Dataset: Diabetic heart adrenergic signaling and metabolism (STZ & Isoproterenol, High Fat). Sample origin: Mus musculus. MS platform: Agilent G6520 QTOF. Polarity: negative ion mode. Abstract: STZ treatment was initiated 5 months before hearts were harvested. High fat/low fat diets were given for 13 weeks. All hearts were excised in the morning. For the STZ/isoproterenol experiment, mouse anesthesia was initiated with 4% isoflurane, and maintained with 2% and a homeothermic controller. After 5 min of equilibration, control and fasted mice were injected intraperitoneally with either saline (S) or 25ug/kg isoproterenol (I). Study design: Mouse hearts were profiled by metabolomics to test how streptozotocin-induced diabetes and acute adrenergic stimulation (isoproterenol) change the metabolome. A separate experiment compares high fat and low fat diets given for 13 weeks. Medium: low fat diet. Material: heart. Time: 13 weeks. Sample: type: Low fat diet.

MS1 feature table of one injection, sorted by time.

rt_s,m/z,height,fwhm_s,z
1025,581.341,8.4e2,57,-
1025,488.262,8.0e2,97,-
1026,116.945,1.2e3,12,-
1029,503.254,9.3e2,101,-
1029,134.887,8.5e2,7,-
1031,435.262,7.8e2,20,-
1031,249.020,7.4e2,10,-
1032,449.269,1.2e3,204,-
1032,345.069,9.9e2,13,-
1034,201.012,8.2e2,76,-
1034,720.792,7.9e2,12,2
1034,262.989,7.5e2,9,-
1036,116.949,1.3e3,102,-
1036,390.230,8.3e2,8,-
1037,247.031,1.0e3,9,-
1039,603.935,1.2e3,354,-
1041,282.235,8.2e2,32,-
1042,289.893,7.6e2,22,-
1043,160.829,7.5e2,16,-
1046,366.867,8.8e2,30,-
1046,463.254,8.6e2,8,-
1048,256.222,9.2e2,83,-
1049,434.279,9.5e2,7,-
1051,345.073,1.1e3,53,-
1052,159.003,8.0e2,26,-
1053,287.896,1.6e3,47,-
1054,134.884,1.3e3,43,-
1055,488.256,7.8e2,13,-
1056,176.034,7.3e2,149,-
1058,435.261,9.5e2,32,-
1058,209.920,8.6e2,17,-
1059,463.249,1.0e3,18,-
1060,433.155,7.5e2,7,-
1061,174.944,1.1e3,38,-
1061,297.805,8.9e2,23,-
1063,489.255,1.4e3,83,-
1063,272.869,9.0e2,102,-
1064,297.810,8.6e2,13,-
1066,462.254,7.5e2,25,-
1068,433.276,3.5e3,291,-
1068,501.241,7.8e2,53,-
1069,390.235,8.8e2,27,-
1072,194.897,2.0e3,85,-
1072,272.873,1.1e3,10,-
1074,375.154,1.2e3,20,-
1076,345.079,8.2e2,7,-
1077,983.962,1.8e3,429,-
1077,268.887,1.2e3,148,-
1077,134.885,1.0e3,44,-
1078,203.055,1.6e3,17,-
1079,209.922,7.9e2,64,-
1081,217.071,1.7e3,15,-
1081,287.897,1.6e3,62,-
1082,257.910,9.3e2,52,-
1083,229.069,1.5e3,11,-
1083,447.255,1.1e3,14,-
1083,435.264,9.2e2,19,-
1084,299.804,7.6e2,18,-
1085,364.872,1.9e3,88,-
1085,211.064,7.6e2,7,-
1087,156.935,1.2e3,97,-
1087,229.072,1.1e3,36,-
1087,272.869,9.5e2,36,-
1087,233.042,7.7e2,8,-
1089,248.959,8.4e2,9,-
1090,292.876,3.3e3,118,-
1090,174.946,1.3e3,12,-
1090,116.948,1.3e3,65,-
1090,447.245,1.0e3,6,-
1091,310.886,2.2e3,104,-
1091,366.869,1.2e3,74,-
1092,247.030,1.0e3,20,-
1093,155.937,9.5e2,44,-
1096,828.965,1.0e3,9,-
1096,253.035,8.9e2,9,-
1096,289.894,8.4e2,55,-
1096,274.864,8.3e2,10,-
1097,214.902,2.1e3,100,-
1098,234.909,3.5e3,148,-
1099,280.219,8.2e2,7,-
1099,282.236,7.7e2,40,-
1100,210.919,2.7e3,173,-
1100,245.099,2.5e3,26,-
1101,959.944,8.3e2,9,-
1101,294.084,8.2e2,10,-
1102,136.927,2.3e3,202,-
1102,174.943,1.0e3,9,-
1102,435.266,7.5e2,17,-
1103,319.076,1.1e3,4,-
1104,447.254,1.1e3,73,-
1104,262.992,8.2e2,57,-
1105,112.980,2.5e3,7,-
1106,329.015,1.7e3,12,-
1106,408.262,1.1e3,68,-
1107,196.892,1.6e3,111,-
1107,315.029,9.2e2,8,-
1107,274.866,8.5e2,37,-
1107,503.252,8.4e2,20,-
1108,231.084,1.6e3,24,-
1109,173.947,1.6e3,82,-
1109,116.948,1.1e3,18,-
1110,408.258,9.4e2,7,-
1111,293.875,1.0e3,50,-
1111,263.099,9.0e2,13,-
1111,488.259,7.9e2,14,-
1113,489.256,1.2e3,98,-
1113,225.017,9.2e2,9,-
1113,174.946,9.1e2,18,-
1114,251.046,2.6e3,9,-
1114,449.274,1.0e3,8,-
1114,377.123,9.0e2,9,-
1115,265.061,3.4e3,9,1
1115,257.910,8.6e2,12,-
1117,309.086,2.9e3,8,-
1117,434.276,1.2e3,109,-
1118,273.119,1.4e3,8,-
1118,202.061,8.0e2,8,-
1119,312.892,8.9e2,21,-
1119,262.995,8.0e2,16,-
1120,188.045,2.9e3,7,-
1120,201.064,1.2e3,14,-
1121,233.063,2.0e3,23,-
1121,114.996,1.8e3,14,-
1121,219.062,1.4e3,6,-
1121,71.008,1.4e3,10,-
1121,581.344,7.8e2,58,-
1123,218.054,3.1e3,8,-
1123,205.059,1.5e3,17,-
1123,256.222,8.8e2,129,-
1124,613.115,2.6e3,9,1
1125,407.261,2.8e3,270,1
1125,203.073,1.5e3,8,-
1125,189.060,1.2e3,13,-
1125,435.261,7.9e2,25,-
1126,114.012,9.4e2,9,-
1126,176.035,8.1e2,22,-
1126,88.034,7.6e2,7,-
1127,461.251,2.1e3,250,-
1127,280.221,8.3e2,46,-
1128,629.107,1.8e3,9,1
1128,231.106,9.2e2,4,-
1128,156.936,8.5e2,36,-
1128,257.913,7.8e2,9,-
1128,191.044,7.4e2,14,-
1129,200.046,1.4e3,10,-
1129,219.053,8.2e2,7,-
1130,200.044,2.0e3,6,-
1130,194.898,1.6e3,8,-
1130,628.030,1.4e3,9,-
1130,262.991,9.0e2,9,-
1131,161.034,1.7e3,8,-
1131,336.881,1.6e3,81,-
1132,156.933,9.5e2,7,-
1132,938.963,8.5e2,63,-
1133,174.943,8.8e2,14,-
1133,209.921,7.9e2,11,-
1134,129.011,3.2e3,7,-
1134,145.043,1.6e3,8,-
1134,217.094,1.3e3,7,-
1134,250.990,1.3e3,5,-
1134,103.032,1.0e3,5,-
1135,159.055,1.3e3,7,-
1135,211.043,1.1e3,4,-
1135,328.967,8.9e2,7,-
1135,536.046,8.7e2,10,-
1136,152.976,1.6e3,7,-
1137,300.033,2.0e3,10,-
1137,1121.980,8.8e2,110,-
1140,235.978,3.2e3,17,-
1140,201.101,1.5e3,7,-
1140,125.088,1.4e3,9,-
1140,138.978,1.2e3,16,-
1140,72.987,7.7e2,11,-
1140,170.958,7.5e2,11,-
1141,154.983,2.6e3,12,-
1141,386.951,1.7e3,10,-
1141,74.018,1.6e3,12,-
1141,136.017,7.7e2,12,-
1142,159.000,2.5e3,8,-
1142,392.924,1.7e3,19,-
1143,278.024,2.1e3,9,-
1143,174.955,1.2e3,9,-
1143,600.088,7.5e2,10,-
1145,215.116,1.9e3,9,-
1145,489.260,9.3e2,10,-
1146,313.953,2.3e3,15,-
1147,240.988,1.6e3,15,-
1148,435.261,7.6e2,20,-
1149,503.256,7.5e2,45,-
1150,390.234,7.8e2,76,-
1151,582.036,2.5e3,10,1
1151,463.245,9.7e2,12,-
1152,292.877,1.6e3,8,-
1152,196.891,1.0e3,7,-
1152,174.949,9.9e2,8,-
1152,138.932,9.5e2,16,-
1152,598.008,9.0e2,9,-
1152,287.900,8.1e2,20,-
1153,561.056,3.5e3,8,-
1153,288.895,2.4e3,22,-
1153,234.909,2.0e3,9,-
1153,214.902,1.3e3,12,-
1153,275.078,1.2e3,7,-
1154,261.023,1.6e3,10,-
1154,364.873,9.8e2,12,-
1155,338.048,8.9e2,11,-
1156,257.911,1.1e3,17,-
1157,286.951,3.2e3,12,-
1157,392.932,1.7e3,16,-
1157,332.966,1.6e3,9,-
1158,480.989,1.9e3,10,-
1158,288.949,1.8e3,8,-
1158,348.928,1.3e3,8,-
1158,618.061,1.2e3,9,-
1158,174.943,1.1e3,10,-
1158,540.900,9.1e2,5,-
1159,410.943,1.5e3,12,-
1159,482.956,8.1e2,7,-
1159,168.974,7.7e2,9,-
1159,247.035,7.6e2,15,-
1160,300.034,3.3e3,11,-
1160,78.953,3.0e3,12,-
1160,444.913,2.4e3,14,1
1160,243.017,1.5e3,11,-
1160,160.952,9.7e2,6,-
1160,1035.964,9.4e2,5,-
1160,247.039,8.1e2,12,-
1160,522.889,7.5e2,11,-
1161,300.032,3.3e3,11,-
1161,401.006,1.9e3,9,-
1161,192.978,1.2e3,13,-
1162,540.893,9.9e2,4,-
1162,391.554,9.5e2,12,-
1163,326.946,2.2e3,9,-
1163,154.998,1.4e3,7,-
1163,248.964,1.1e3,7,-
1163,173.028,9.4e2,8,-
1164,495.040,1.4e3,9,-
1164,264.026,1.0e3,8,-
1165,525.050,1.7e3,8,-
1165,431.016,9.9e2,7,-
1165,156.932,9.3e2,18,-
1165,214.898,8.7e2,12,-
1165,212.947,8.5e2,9,-
1166,160.951,1.3e3,11,-
1166,549.036,1.2e3,8,-
1166,435.045,9.6e2,17,-
1166,348.938,7.8e2,6,-
1166,366.990,7.7e2,5,-
1166,190.961,7.4e2,10,-
1167,511.000,1.8e3,10,-
1167,318.963,1.8e3,11,-
1167,492.932,1.6e3,8,1
1168,414.957,3.2e3,10,-
1168,336.982,2.8e3,12,-
1168,168.980,2.3e3,18,-
1168,541.011,2.2e3,8,-
1168,300.965,1.2e3,8,-
1168,513.016,1.1e3,11,-
1168,604.300,1.1e3,13,-
1168,556.984,7.9e2,6,-
1168,463.245,7.7e2,7,-
1169,316.964,3.8e3,13,-
1170,262.990,1.6e3,24,-
1171,246.955,7.8e2,8,-
1171,325.927,7.7e2,11,-
1172,134.038,1.7e3,7,-
1172,272.869,1.5e3,24,-
1172,206.055,1.3e3,9,-
1173,110.978,1.9e3,7,-
1174,266.927,3.6e3,9,-
1174,356.973,2.2e3,9,-
1175,194.896,2.7e3,57,-
1175,402.905,1.1e3,14,-
1176,118.934,2.8e3,10,-
1176,257.910,1.4e3,49,-
1176,384.893,1.2e3,5,-
1176,252.901,1.2e3,9,-
1176,1017.923,7.8e2,5,-
1177,295.078,2.6e3,26,-
1178,709.082,9.4e2,6,-
1179,322.028,3.4e3,9,-
1179,304.045,2.6e3,9,-
1179,236.010,8.5e2,10,-
1179,386.016,8.2e2,12,-
1180,312.891,1.1e3,20,-
1181,272.074,1.2e3,16,-
1182,649.070,2.3e3,12,1
1182,365.908,1.1e3,10,-
1183,348.898,1.1e3,16,-
1183,671.051,8.6e2,11,-
1184,366.907,3.5e3,11,1
1184,287.934,2.8e3,7,-
1184,270.924,1.8e3,11,-
1184,230.008,1.4e3,16,-
1184,247.033,1.2e3,26,-
1184,197.944,1.1e3,18,-
1184,192.948,8.0e2,10,-
1185,171.056,1.6e3,7,-
1185,655.083,1.6e3,11,-
1185,305.554,1.2e3,11,-
1185,196.890,1.2e3,18,-
1186,127.068,9.4e2,9,-
1186,274.867,8.1e2,48,-
1186,209.921,7.4e2,30,-
1188,455.077,1.8e3,10,-
1189,275.204,8.6e2,40,-
1189,503.256,7.4e2,33,-
1190,463.245,8.8e2,16,-
1191,336.881,2.1e3,50,-
1191,295.080,1.2e3,12,-
1191,116.949,9.6e2,24,-
1191,268.886,8.8e2,13,-
1192,214.901,1.8e3,34,-
1192,364.871,1.7e3,29,-
1192,312.889,1.4e3,15,-
1192,155.937,8.5e2,59,-
1193,292.876,3.8e3,31,-
1193,310.886,2.2e3,27,1
1193,247.029,1.2e3,18,-
1193,138.930,8.6e2,42,-
1193,293.875,8.6e2,17,-
1193,959.944,8.3e2,10,-
1194,210.920,2.4e3,41,-
1195,196.893,1.4e3,35,-
1195,447.254,1.0e3,50,-
1195,370.847,7.6e2,14,-
1196,258.907,3.5e3,126,-
1196,396.846,1.0e3,40,-
1196,408.261,8.2e2,28,-
1197,230.982,1.1e3,6,-
1197,463.252,8.3e2,24,-
1198,200.974,1.2e3,7,-
1198,230.986,1.1e3,11,-
1198,423.011,9.1e2,13,-
1199,194.898,2.0e3,19,-
1199,210.987,1.9e3,15,-
1201,138.969,7.4e2,31,-
1202,693.090,3.2e3,7,1
1202,424.013,3.1e3,12,1
1202,383.993,1.7e3,12,-
1202,561.952,1.1e3,11,-
1202,156.934,1.0e3,40,-
1202,439.029,9.3e2,12,-
1202,428.023,8.8e2,6,-
1202,421.011,7.9e2,5,-
1203,403.996,3.6e3,11,-
1203,405.997,2.8e3,10,1
1203,134.037,2.4e3,10,-
1203,708.108,1.8e3,8,-
1203,383.038,1.8e3,11,-
1203,517.006,1.2e3,11,-
1203,715.069,1.1e3,9,-
1203,363.062,8.2e2,5,-
1203,358.075,7.7e2,17,-
1204,419.014,9.8e2,11,-
1204,419.969,8.4e2,10,-
1204,144.040,8.0e2,12,-
1205,259.907,8.0e2,41,-
1206,588.049,9.4e2,10,-
1208,324.929,1.5e3,12,-
1209,465.993,1.3e3,8,-
1209,337.877,8.4e2,11,-
1210,444.010,3.3e3,8,-
1210,459.026,9.7e2,10,-
1211,196.908,9.7e2,7,-
1211,134.886,8.0e2,34,-
1212,828.957,1.2e3,176,-
1212,220.886,8.3e2,4,-
1213,114.925,3.7e3,8,-
1213,1033.901,2.5e3,8,1
1214,256.886,7.6e2,10,-
1216,280.896,9.8e2,17,-
1216,238.886,8.3e2,5,-
1217,356.832,2.4e3,19,-
1218,194.932,3.2e3,16,-
1218,232.898,2.6e3,5,-
1218,336.871,2.5e3,19,-
1218,118.943,2.5e3,30,-
1218,298.854,1.0e3,18,-
1219,1017.931,1.3e3,25,1
1219,178.876,1.3e3,19,-
1219,392.838,1.2e3,8,-
1219,158.922,1.2e3,18,-
1220,334.861,3.3e3,18,-
1220,96.962,2.6e3,30,-
1220,436.795,1.8e3,14,-
1220,276.875,1.5e3,19,-
1220,376.824,1.2e3,22,-
1220,476.802,9.7e2,12,-
1220,531.256,8.2e2,7,-
1220,360.859,8.0e2,25,-
1221,316.861,1.4e3,26,-
1221,200.936,1.1e3,19,-
1221,454.800,9.8e2,15,-
1222,274.865,1.1e3,19,-
1222,291.016,7.6e2,9,-
1223,394.827,1.9e3,16,1
1223,315.863,9.9e2,16,-
1223,214.879,9.6e2,8,-
